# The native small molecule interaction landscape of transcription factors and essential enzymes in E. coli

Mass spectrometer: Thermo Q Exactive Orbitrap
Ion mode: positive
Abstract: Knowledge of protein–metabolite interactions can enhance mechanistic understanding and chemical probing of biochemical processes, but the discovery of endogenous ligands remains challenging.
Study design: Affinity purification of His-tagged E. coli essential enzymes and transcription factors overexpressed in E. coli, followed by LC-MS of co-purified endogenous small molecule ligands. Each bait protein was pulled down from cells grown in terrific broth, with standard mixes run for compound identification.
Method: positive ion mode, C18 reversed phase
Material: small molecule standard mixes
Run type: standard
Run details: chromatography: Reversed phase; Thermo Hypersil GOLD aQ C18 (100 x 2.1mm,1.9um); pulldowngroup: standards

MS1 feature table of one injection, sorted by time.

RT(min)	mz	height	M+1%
2.57	249.886	4.3e4	-
2.57	191.154	4.2e4	-
2.57	153.034	3.8e4	-
2.57	188.985	3.8e4	-
2.57	301.036	3.3e4	-
2.57	212.870	3.2e4	-
2.59	182.623	3.1e5	-
2.59	245.092	3.1e5	-
2.59	172.862	2.3e5	-
2.59	217.097	2.3e5	-
2.59	448.972	1.8e5	-
2.59	190.086	1.5e5	-
2.59	512.989	1.3e5	-
2.59	278.101	1.3e5	-
2.59	296.844	1.2e5	-
2.59	432.280	1.1e5	-
2.59	494.978	9.9e4	-
2.59	566.125	8.7e4	-
2.59	157.065	8.7e4	-
2.59	385.024	8.5e4	-
2.59	277.917	8.1e4	-
2.59	362.839	8.1e4	-
2.59	337.097	7.2e4	-
2.59	264.913	7.0e4	-
2.59	161.870	6.3e4	-
2.59	387.972	5.6e4	-
2.59	229.012	4.1e4	-
2.59	312.860	4.1e4	-
2.59	404.792	3.3e4	-
2.60	369.220	2.2e5	-
2.60	254.844	2.1e5	-
2.60	260.053	1.4e5	-
2.60	401.961	1.4e5	-
2.60	292.052	1.3e5	-
2.60	153.140	1.2e5	-
2.60	225.998	1.1e5	-
2.60	387.943	6.3e4	-
2.60	346.258	6.2e4	-
2.60	570.452	5.9e4	-
2.60	272.917	5.5e4	-
2.60	238.872	3.9e4	-
2.62	489.081	3.9e5	-
2.62	256.031	3.9e5	-
2.62	278.064	3.5e5	14
2.62	244.009	2.9e5	-
2.62	417.934	2.8e5	-
2.62	306.059	2.4e5	-
2.62	240.067	2.4e5	-
2.62	377.988	2.2e5	-
2.62	288.019	2.2e5	-
2.62	270.008	2.1e5	-
2.62	172.079	2.0e5	-
2.62	317.001	1.9e5	-
2.62	313.007	1.8e5	-
2.62	302.037	1.8e5	-
2.62	167.073	1.7e5	-
2.62	316.014	1.5e5	-
2.62	405.983	1.4e5	-
2.62	286.059	1.4e5	-
2.62	307.980	1.4e5	-
2.62	286.020	1.2e5	32
2.62	288.057	1.2e5	-
2.62	187.983	1.1e5	-
2.62	369.933	9.5e4	-
2.62	403.955	8.9e4	-
2.62	338.030	8.5e4	-
2.62	392.004	8.3e4	-
2.62	334.045	8.3e4	-
2.62	459.122	7.4e4	-
2.62	416.926	6.7e4	-
2.62	276.000	6.5e4	-
2.62	303.022	6.2e4	-
2.62	230.052	5.9e4	-
2.62	224.093	5.8e4	-
2.62	169.990	5.7e4	-
2.62	489.863	4.9e4	-
2.62	278.928	4.6e4	-
2.64	460.239	8.8e4	-
2.64	194.904	5.9e4	-
2.64	183.101	3.2e4	-
2.65	408.275	6.0e4	-
2.67	299.004	3.5e5	-
2.67	273.091	3.4e5	-
2.67	319.043	3.3e5	-
2.67	382.935	3.3e5	-
2.67	317.014	2.8e5	-
2.67	192.995	2.5e5	-
2.67	368.958	2.5e5	-
2.67	344.985	2.2e5	-
2.67	223.005	2.2e5	-
2.67	241.038	2.1e5	-
2.67	220.990	2.0e5	-
2.67	269.033	1.9e5	-
2.67	177.000	1.9e5	-
2.67	256.966	1.8e5	-
2.67	374.902	1.8e5	-
2.67	454.894	1.7e5	-
2.67	241.065	1.6e5	-
2.67	209.039	1.6e5	-
2.67	404.952	1.6e5	-
2.67	237.005	1.5e5	-
2.67	444.934	1.5e5	-
2.67	177.022	1.4e5	-
2.67	284.035	1.4e5	-
2.67	373.016	1.4e5	-
2.67	312.030	1.4e5	-
2.67	394.955	1.2e5	-
2.67	337.053	1.1e5	-
2.67	372.980	1.1e5	-
2.67	333.058	1.0e5	-
2.67	326.974	9.0e4	-
2.67	299.088	8.2e4	-
2.67	255.054	8.0e4	-
2.67	309.145	7.2e4	-
2.67	364.925	7.1e4	-
2.67	270.991	6.8e4	-
2.67	326.045	6.7e4	-
2.67	248.984	6.6e4	-
2.67	357.007	6.3e4	-
2.67	285.043	5.0e4	-
2.67	242.996	4.7e4	-
2.67	177.957	3.8e4	-
2.69	444.166	8.2e4	-
2.69	274.165	3.4e4	-
2.69	198.953	3.3e4	-
2.70	476.307	1.0e5	-
2.70	408.825	3.1e4	-
2.72	504.266	1.0e5	-
2.72	311.167	5.5e4	-
2.72	321.208	5.3e4	-
2.74	428.080	2.3e5	-
2.74	220.884	3.0e4	-
2.74	241.955	2.8e4	-
2.76	250.016	3.8e5	-
2.76	296.071	3.7e5	-
2.76	306.027	3.6e5	-
2.76	340.030	3.5e5	19
2.76	368.001	3.4e5	-
2.76	230.079	3.1e5	-
2.76	218.027	3.0e5	-
2.76	293.035	2.0e5	-
2.76	292.049	2.0e5	-
2.76	395.996	1.9e5	-
2.76	405.951	1.8e5	-
2.76	382.017	1.8e5	-
2.76	294.043	1.7e5	-
2.76	202.054	1.6e5	-
2.76	439.973	1.5e5	-
2.76	419.095	1.5e5	-
2.76	324.058	1.5e5	-
2.76	438.965	1.3e5	-
2.76	415.929	1.3e5	-
2.76	297.993	1.3e5	-
2.76	276.072	1.2e5	-
2.76	328.043	1.2e5	-
2.76	220.027	1.0e5	-
2.76	495.921	1.0e5	-
2.76	335.045	9.8e4	-
2.76	316.066	9.2e4	-
2.76	278.070	8.3e4	-
2.76	321.030	7.8e4	-
2.76	420.955	7.7e4	-
2.76	246.044	6.9e4	-
2.76	261.131	4.9e4	-
2.76	252.980	3.3e4	-
2.77	307.087	3.1e5	-
2.77	170.060	3.1e5	-
2.77	430.985	3.0e5	-
2.77	301.027	2.8e5	-
2.77	303.065	2.8e5	-
2.77	345.037	2.7e5	-
2.77	383.077	2.6e5	-
2.77	269.090	2.6e5	-
2.77	282.065	2.4e5	-
2.77	255.042	2.3e5	-
2.77	379.041	2.2e5	-
2.77	407.012	2.2e5	-
2.77	444.962	2.0e5	-
2.77	608.042	2.0e5	-
2.77	273.032	1.9e5	-
2.77	337.004	1.6e5	-
2.77	332.046	1.6e5	-
2.77	435.007	1.6e5	-
2.77	333.054	1.5e5	-
2.77	230.049	1.5e5	-
2.77	335.082	1.5e5	-
2.77	436.929	1.4e5	-
2.77	315.083	1.3e5	-
2.77	423.962	1.2e5	-
2.77	248.001	1.1e5	-
2.77	421.028	1.1e5	-
2.77	216.011	1.1e5	-
2.77	317.071	1.0e5	-
2.77	217.990	9.8e4	-
2.77	255.022	9.3e4	-
2.77	261.082	9.0e4	-
2.77	477.976	8.2e4	-
2.77	183.092	7.1e4	-
2.77	232.006	5.3e4	-
2.77	278.928	3.3e4	-
2.77	227.128	3.1e4	-
2.77	153.034	2.9e4	-
2.79	245.081	3.4e5	-
2.79	520.333	9.0e4	-
2.81	548.292	9.8e4	-
2.81	386.085	9.3e4	-
2.82	295.144	1.6e5	-
2.84	296.988	3.7e5	-
2.84	247.027	3.6e5	-
2.84	383.022	3.0e5	-
2.84	453.344	1.7e5	-
2.84	426.064	1.6e5	-
2.84	261.042	1.5e5	-
2.84	282.019	1.5e5	-
2.84	465.075	1.4e5	-
2.84	239.050	1.3e5	-
2.84	402.936	1.3e5	-
2.84	372.887	1.0e5	-
2.84	362.909	8.4e4	-
2.84	413.036	7.8e4	-
2.84	346.952	7.3e4	-
2.84	231.054	5.2e4	-
2.84	285.055	4.8e4	-
2.84	386.976	4.7e4	-
2.84	165.055	4.1e4	-
2.86	373.037	3.7e5	-
2.86	267.017	3.5e5	-
2.86	396.931	3.3e5	-
2.86	221.012	3.3e5	-
2.86	366.943	3.0e5	-
2.86	356.985	2.9e5	-
2.86	401.032	2.8e5	-
2.86	297.006	2.4e5	-
2.86	267.045	2.4e5	-
2.86	246.969	2.4e5	-
2.86	253.039	2.3e5	-
2.86	264.980	1.9e5	-
2.86	342.970	1.9e5	-
2.86	380.920	1.8e5	-
2.86	366.140	1.8e5	-
2.86	400.926	1.3e5	-
2.86	403.033	1.3e5	-
2.86	348.932	1.3e5	-
2.86	399.954	1.2e5	-
2.86	442.919	1.1e5	-
2.86	179.070	1.0e5	-
2.86	200.963	1.0e5	-
2.86	207.024	1.0e5	-
2.86	371.001	8.7e4	-
2.86	452.879	8.5e4	-
2.86	203.001	8.3e4	-
2.86	268.004	8.3e4	-
2.86	271.076	8.3e4	-
2.86	249.005	8.1e4	-
2.86	314.999	8.0e4	-
2.86	390.897	7.8e4	-
2.86	370.965	7.6e4	-
2.86	564.360	7.5e4	-
2.86	482.877	7.0e4	-
2.86	392.940	7.0e4	-
2.86	278.995	6.7e4	-
2.86	229.017	6.6e4	-
2.86	385.062	6.5e4	-
2.86	335.037	6.2e4	-
2.86	235.028	5.8e4	-
2.86	280.995	4.5e4	-
2.86	322.881	4.5e4	-
2.86	311.022	4.4e4	-
2.86	231.031	3.7e4	-
2.86	275.022	3.5e4	-
2.88	273.006	3.5e5	-
2.88	211.006	2.8e5	-
2.88	227.000	2.4e5	-
2.88	271.998	2.2e5	-
2.88	271.040	2.1e5	-
2.88	253.988	1.8e5	-
2.88	261.055	1.4e5	-
2.88	295.066	1.3e5	-
2.88	287.022	1.1e5	-
2.88	275.071	9.7e4	-
2.88	261.092	9.2e4	-
2.88	311.038	9.1e4	-
2.88	286.014	9.1e4	-
2.88	592.319	8.3e4	-
2.88	325.053	7.5e4	-
2.88	183.065	7.4e4	-
2.88	171.065	7.2e4	-
2.88	262.977	7.1e4	-
2.88	320.885	3.0e4	-
2.88	365.837	2.9e4	-
2.89	219.186	5.0e4	-
2.89	351.134	4.1e4	-
2.89	213.021	3.2e4	-
2.89	322.952	3.1e4	-
2.89	274.934	3.0e4	-
2.89	212.870	3.0e4	-
2.89	285.863	2.9e4	-
2.91	162.969	3.2e4	-
2.93	315.087	3.5e5	-
2.93	619.134	3.0e5	31
2.93	651.122	2.5e5	-
2.93	637.145	2.4e5	-
2.93	563.177	2.3e5	-
2.93	603.169	2.2e5	-
2.93	665.139	2.1e5	-
2.93	383.113	2.1e5	-
2.93	713.120	1.9e5	-
2.93	666.122	1.7e5	-
2.93	153.018	1.6e5	-
2.93	545.166	1.5e5	-
2.93	751.076	1.4e5	-
2.93	339.087	1.4e5	-
2.93	676.110	1.3e5	-
2.93	489.048	1.3e5	-
2.93	771.008	1.3e5	-
2.93	779.042	1.2e5	-
2.93	195.029	1.0e5	-
2.93	399.108	7.6e4	-
2.93	633.111	6.6e4	-
2.93	780.034	6.0e4	-
2.93	681.112	4.5e4	-
2.93	249.042	3.6e4	-
2.94	266.911	1.7e5	-
2.94	765.065	9.9e4	-
2.94	636.345	5.9e4	-
2.94	285.042	5.1e4	-
2.94	246.990	3.9e4	-
2.94	167.107	3.3e4	-
2.94	426.799	2.9e4	-
2.96	225.100	3.1e5	-
2.96	255.099	3.1e5	18
2.96	453.344	3.0e5	28
2.96	295.928	1.7e5	-
2.96	210.973	1.6e5	-
2.96	331.048	7.8e4	-
2.96	259.027	7.6e4	-
2.96	475.326	7.6e4	-
2.96	380.026	6.8e4	-
2.96	182.977	6.4e4	-
2.96	197.077	6.1e4	-
2.96	294.904	6.0e4	-
2.96	317.069	4.9e4	-
2.96	265.040	4.8e4	-
2.96	326.106	4.4e4	-
2.96	267.150	4.3e4	-
2.96	300.887	4.0e4	-
2.96	196.883	3.9e4	-
2.96	231.048	3.9e4	-
2.96	279.891	3.2e4	-
2.96	237.110	3.1e4	-
2.96	179.000	3.0e4	-
2.96	293.934	3.0e4	-
2.96	193.971	2.8e4	-
2.98	286.871	1.8e5	-
2.98	260.918	1.3e5	-
2.98	240.909	9.1e4	-
2.98	286.075	4.8e4	-
2.98	333.062	3.4e4	-
2.98	301.037	3.3e4	-
3.00	419.006	4.8e4	-
3.00	284.884	4.0e4	-
3.02	287.056	1.1e5	-
3.02	359.025	5.8e4	-
3.02	237.149	3.8e4	-
3.02	200.952	3.0e4	-
3.04	381.054	2.2e5	-
3.04	349.116	1.8e5	-
3.04	243.113	1.7e5	-
3.04	160.076	1.2e5	-
3.05	386.910	2.0e5	-
3.05	297.012	1.2e5	-
3.05	198.969	8.5e4	-
3.05	441.298	7.9e4	-
3.05	374.959	6.6e4	-
3.05	352.927	6.3e4	-
3.05	388.974	5.9e4	-
3.05	299.011	5.3e4	-
3.05	188.985	4.9e4	-
3.05	399.918	4.1e4	-
3.05	413.267	3.8e4	-
3.07	253.001	3.2e5	-
3.07	258.946	2.9e5	-
3.07	287.022	2.7e5	-
3.07	222.969	2.6e5	-
3.07	243.018	2.3e5	-
3.07	579.172	1.9e5	-
3.07	225.007	1.5e5	-
3.07	368.900	1.5e5	-
3.07	271.011	1.3e5	-
3.07	271.039	1.2e5	-
3.07	229.029	1.2e5	-
3.07	282.990	1.2e5	-
3.07	524.968	1.2e5	-
3.07	238.984	1.0e5	-
3.07	271.998	9.7e4	-
3.07	348.056	9.4e4	-
3.07	400.937	9.1e4	-
3.07	196.009	8.6e4	-
3.07	260.943	8.4e4	-
3.07	286.014	8.2e4	-
